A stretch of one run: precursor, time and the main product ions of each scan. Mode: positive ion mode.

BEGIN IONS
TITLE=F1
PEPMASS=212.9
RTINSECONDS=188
70.7 50
125.3 100
127.3 30
153.1 37
155.1 14
169.0 13
170.0 19
194.9 18
197.9 18
212.9 30
END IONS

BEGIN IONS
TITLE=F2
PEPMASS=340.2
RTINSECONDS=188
70.7 18
93.5 13
110.4 100
122.3 13
166.0 30
208.9 27
222.9 15
226.9 87
233.9 14
250.9 13
END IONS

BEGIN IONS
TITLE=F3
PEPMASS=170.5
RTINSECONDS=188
56.8 57
69.7 17
70.7 20
81.6 33
82.6 37
83.6 100
84.6 15
86.6 26
93.5 67
110.4 88
END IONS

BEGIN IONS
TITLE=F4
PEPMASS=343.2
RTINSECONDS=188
70.7 66
72.7 18
84.6 6
86.6 4
130.2 12
147.1 37
169.1 8
196.9 6
243.9 100
244.9 11
END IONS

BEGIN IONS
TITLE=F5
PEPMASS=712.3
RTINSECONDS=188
84.6 86
87.6 73
102.4 77
136.2 52
141.2 100
159.1 82
186.9 53
243.8 48
300.9 73
561.9 48
END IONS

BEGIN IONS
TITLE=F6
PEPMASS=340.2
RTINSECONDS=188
83.6 21
86.6 19
93.5 10
110.4 100
138.2 8
166.0 20
226.9 51
227.9 9
233.9 11
250.9 10
END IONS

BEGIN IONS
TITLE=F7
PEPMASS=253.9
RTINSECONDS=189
70.7 20
98.5 12
120.3 9
125.3 15
167.1 19
194.0 74
194.9 100
195.9 13
219.9 7
253.9 72
END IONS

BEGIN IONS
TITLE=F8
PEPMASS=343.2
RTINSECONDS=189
70.7 100
71.7 6
72.7 30
84.6 10
130.2 13
147.1 39
148.1 6
169.1 11
226.9 6
243.9 97
END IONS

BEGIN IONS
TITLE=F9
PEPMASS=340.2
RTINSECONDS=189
70.7 7
86.6 9
93.5 11
110.4 100
136.2 5
166.0 18
208.9 9
222.9 8
226.9 48
250.9 16
END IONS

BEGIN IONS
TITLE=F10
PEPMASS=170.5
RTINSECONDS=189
56.8 32
66.7 19
68.7 10
70.7 18
81.6 9
82.6 22
83.6 100
86.6 11
93.5 48
110.4 94
END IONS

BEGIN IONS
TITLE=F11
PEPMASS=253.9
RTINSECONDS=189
70.7 24
98.5 13
125.3 8
167.1 16
194.0 55
194.9 100
195.9 10
219.9 6
236.9 7
253.9 63
END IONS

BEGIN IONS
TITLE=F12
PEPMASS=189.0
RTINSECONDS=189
84.6 24
86.6 72
89.5 23
91.5 16
115.3 23
118.3 76
143.2 37
169.0 28
171.0 25
188.9 100
END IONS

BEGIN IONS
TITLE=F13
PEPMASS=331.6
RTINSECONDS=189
56.8 43
70.7 100
72.7 32
74.7 25
84.6 63
84.6 49
130.3 16
138.2 17
147.2 21
155.1 18
END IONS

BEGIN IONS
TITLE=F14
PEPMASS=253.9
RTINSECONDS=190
70.7 20
98.5 11
120.3 6
125.3 9
167.1 17
194.0 58
194.9 100
195.9 7
219.9 4
253.9 51
END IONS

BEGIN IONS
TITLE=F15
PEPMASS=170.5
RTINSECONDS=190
56.8 56
57.8 10
68.7 12
69.7 16
70.7 13
81.6 17
83.6 100
86.6 17
93.5 55
110.4 98
END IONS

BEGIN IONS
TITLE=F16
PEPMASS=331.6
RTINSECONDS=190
56.8 31
60.8 13
70.7 100
72.7 28
74.7 14
84.6 44
84.6 26
102.4 19
138.2 15
155.1 26
END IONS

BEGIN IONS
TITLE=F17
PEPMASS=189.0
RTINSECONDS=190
57.7 22
70.7 18
84.6 20
116.3 36
118.3 100
143.2 26
144.1 34
154.1 34
171.0 66
186.9 48
END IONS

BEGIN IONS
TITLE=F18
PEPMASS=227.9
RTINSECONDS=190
70.7 45
72.7 26
84.6 30
84.6 27
86.6 44
110.4 51
127.3 48
183.0 28
210.9 100
227.9 27
END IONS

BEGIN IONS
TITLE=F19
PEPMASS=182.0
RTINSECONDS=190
65.7 15
69.7 6
91.5 100
98.4 12
110.4 12
119.3 59
120.3 6
123.3 12
136.2 54
147.1 7
END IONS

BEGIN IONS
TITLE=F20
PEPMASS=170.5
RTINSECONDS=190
54.8 10
56.8 27
69.7 16
70.7 11
81.6 14
82.6 19
83.6 87
84.6 11
93.5 38
110.4 100
END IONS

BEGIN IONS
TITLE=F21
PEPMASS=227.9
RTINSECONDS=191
70.7 33
72.7 29
84.6 27
84.6 40
86.6 31
110.4 34
127.3 45
156.1 27
183.0 27
210.9 100
END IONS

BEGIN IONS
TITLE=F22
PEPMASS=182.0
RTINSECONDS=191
51.8 8
65.7 39
91.5 95
98.4 9
107.4 9
110.4 14
118.3 10
119.3 69
120.3 10
136.2 100
END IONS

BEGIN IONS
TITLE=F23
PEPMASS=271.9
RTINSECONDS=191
55.8 11
56.8 11
57.8 4
70.7 60
72.7 39
84.6 10
110.4 9
130.2 5
173.0 100
193.9 7
END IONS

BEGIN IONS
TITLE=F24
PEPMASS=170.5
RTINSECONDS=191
54.8 9
56.8 31
69.7 13
70.7 14
81.6 18
83.6 100
84.6 9
86.6 10
93.5 58
110.4 79
END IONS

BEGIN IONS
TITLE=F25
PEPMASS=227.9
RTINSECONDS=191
70.7 52
72.7 31
84.6 25
84.6 40
86.6 38
110.4 39
127.3 48
156.1 30
183.0 31
210.9 100
END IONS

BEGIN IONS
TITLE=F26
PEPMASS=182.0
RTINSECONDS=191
65.7 14
70.7 7
77.6 15
87.6 9
91.5 100
98.4 9
119.3 58
120.3 11
136.2 42
147.1 12
END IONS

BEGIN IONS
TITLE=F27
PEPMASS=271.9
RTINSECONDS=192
56.8 5
70.7 100
71.7 9
72.7 46
84.6 5
86.6 9
98.5 6
110.4 6
127.3 4
173.0 93
END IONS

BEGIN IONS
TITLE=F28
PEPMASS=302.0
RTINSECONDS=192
55.8 16
70.7 100
72.7 18
84.6 5
84.6 21
110.4 10
127.3 5
169.1 10
202.9 83
203.9 6
END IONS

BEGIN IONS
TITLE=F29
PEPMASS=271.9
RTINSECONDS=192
70.7 55
71.7 6
72.7 15
74.7 4
86.6 5
110.4 4
173.0 100
174.0 6
196.9 4
END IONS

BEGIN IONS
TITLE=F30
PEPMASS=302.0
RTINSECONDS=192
55.8 15
56.8 8
70.7 100
72.7 61
84.6 9
124.3 6
133.2 9
143.2 8
169.1 12
202.9 82
END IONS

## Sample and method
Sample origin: Pseudomonas aeruginosa
MS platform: timsTOF Pro
Preparation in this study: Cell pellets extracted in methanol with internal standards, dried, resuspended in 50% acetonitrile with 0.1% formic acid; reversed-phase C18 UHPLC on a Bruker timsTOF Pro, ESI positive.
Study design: Clinical Pseudomonas aeruginosa isolates were grown in LB medium under standard conditions and their cell-pellet metabolomes profiled by untargeted LC-MS. Strains were grouped by virulence (Galleria mellonella model) and biofilm phenotype to find metabolites that distinguish virulent from avirulent strains.
Method: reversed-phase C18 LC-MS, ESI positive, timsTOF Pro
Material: bacterial cell pellet
Extract: methanol
Medium: LB medium
Strain: isolate MHH16050
Time: grown to OD600 about 2
Study: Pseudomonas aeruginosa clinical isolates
